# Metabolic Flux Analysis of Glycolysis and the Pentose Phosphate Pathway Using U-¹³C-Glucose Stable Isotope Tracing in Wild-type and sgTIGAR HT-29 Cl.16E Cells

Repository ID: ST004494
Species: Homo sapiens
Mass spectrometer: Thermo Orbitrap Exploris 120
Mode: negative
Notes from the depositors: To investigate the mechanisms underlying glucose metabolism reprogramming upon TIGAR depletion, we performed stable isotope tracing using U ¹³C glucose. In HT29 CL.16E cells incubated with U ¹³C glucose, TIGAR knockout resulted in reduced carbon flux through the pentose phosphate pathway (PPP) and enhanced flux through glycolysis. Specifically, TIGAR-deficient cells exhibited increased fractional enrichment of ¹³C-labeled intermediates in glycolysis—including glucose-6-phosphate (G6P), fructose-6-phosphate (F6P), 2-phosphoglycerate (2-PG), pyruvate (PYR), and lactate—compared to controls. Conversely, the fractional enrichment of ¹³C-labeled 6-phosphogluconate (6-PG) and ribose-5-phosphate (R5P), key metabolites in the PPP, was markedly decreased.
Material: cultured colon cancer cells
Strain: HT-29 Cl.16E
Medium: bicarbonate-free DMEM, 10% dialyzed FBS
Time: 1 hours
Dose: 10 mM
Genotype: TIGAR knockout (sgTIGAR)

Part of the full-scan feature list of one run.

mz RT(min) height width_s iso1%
552.069 5.35 2.8e5 2 -
265.148 5.35 2.5e5 2 -
165.040 5.35 2.4e5 7 -
158.939 5.35 2.3e5 5 -
287.987 5.35 2.1e5 3 -
145.051 5.35 2.0e5 2 -
532.093 5.35 2.0e5 1 -
104.063 5.36 1.9e6 2 -
339.070 5.36 1.7e6 2 15
165.960 5.36 9.3e5 2 -
105.066 5.36 8.0e5 2 -
530.086 5.36 6.9e5 2 -
129.019 5.36 6.3e5 5 -
85.029 5.36 6.1e5 4 -
375.019 5.36 6.0e5 2 -
353.037 5.36 5.2e5 2 -
156.997 5.36 4.8e5 2 -
181.976 5.36 2.9e5 2 -
277.997 5.36 2.8e5 2 -
189.004 5.36 2.7e5 2 -
188.002 5.36 2.5e5 1 -
149.050 5.36 2.4e5 1 -
194.997 5.36 2.4e5 3 -
296.108 5.36 2.3e5 2 -
246.971 5.36 2.2e5 2 -
133.052 5.36 2.0e5 2 -
215.961 5.36 2.0e5 2 -
691.006 5.36 2.0e5 2 -
203.087 5.36 1.2e6 4 -
331.055 5.36 5.3e5 2 -
442.073 5.36 5.1e5 2 -
184.971 5.36 4.6e5 2 -
204.051 5.36 4.6e5 3 -
379.136 5.36 4.2e5 3 -
330.077 5.36 3.9e5 2 -
117.010 5.36 3.7e5 3 -
536.046 5.36 3.2e5 1 -
139.981 5.36 2.9e5 3 -
633.090 5.36 2.8e5 1 -
516.071 5.36 2.6e5 1 -
72.993 5.36 2.5e5 6 -
810.125 5.36 2.4e5 2 -
377.025 5.36 2.4e5 2 -
355.043 5.36 2.1e5 2 -
316.061 5.36 2.0e5 2 -
173.009 5.36 1.9e6 2 -
90.047 5.36 1.7e6 1 -
201.071 5.36 1.0e6 4 -
514.064 5.36 5.1e5 1 -
130.087 5.36 4.7e5 5 -
464.055 5.36 4.5e5 1 -
361.003 5.36 3.5e5 2 -
221.077 5.36 2.8e5 3 -
345.029 5.37 1.6e6 2 14
218.067 5.37 1.3e6 2 -
91.050 5.37 8.9e5 1 -
239.077 5.37 8.8e5 2 -
404.559 5.37 5.2e5 3 -
403.555 5.37 5.0e5 3 -
339.021 5.37 4.2e5 1 -
99.926 5.37 3.4e5 5 -
839.103 5.37 1.9e5 2 -
428.057 5.37 7.3e5 1 -
500.049 5.37 5.6e5 1 -
372.963 5.37 4.5e5 2 -
817.121 5.37 2.9e5 1 -
303.024 5.37 2.6e5 3 -
522.030 5.37 2.6e5 2 -
679.057 5.37 2.5e5 1 -
174.988 5.37 2.1e5 4 -
502.055 5.37 2.0e5 2 -
677.050 5.37 2.0e5 2 -
130.999 5.37 1.9e5 3 -
500.037 5.37 1.9e5 2 -
89.024 5.38 7.2e5 47 -
118.014 5.38 6.0e5 2 -
72.009 5.38 5.3e5 2 -
117.030 5.38 2.7e5 2 -
174.013 5.38 2.4e5 3 -
450.040 5.38 2.3e5 2 -
119.017 5.38 1.9e5 3 -
290.060 5.38 1.2e6 2 21
91.050 5.38 9.0e5 2 -
154.999 5.38 3.8e5 2 -
70.030 5.38 2.4e5 2 -
120.032 5.38 2.3e5 25 -
273.971 5.38 2.2e5 3 -
444.077 5.38 2.0e5 3 -
343.967 5.38 1.9e5 1 -
125.965 5.39 1.2e6 3 12
321.985 5.39 2.8e5 2 -
334.024 5.39 2.8e5 2 -
320.987 5.39 2.7e5 2 -
312.042 5.39 2.6e5 2 -
486.033 5.39 1.2e6 2 22
346.987 5.39 5.5e5 2 -
248.969 5.39 3.7e5 2 -
488.039 5.39 3.5e5 2 -
309.019 5.39 3.3e5 2 -
265.033 5.39 3.1e5 3 -
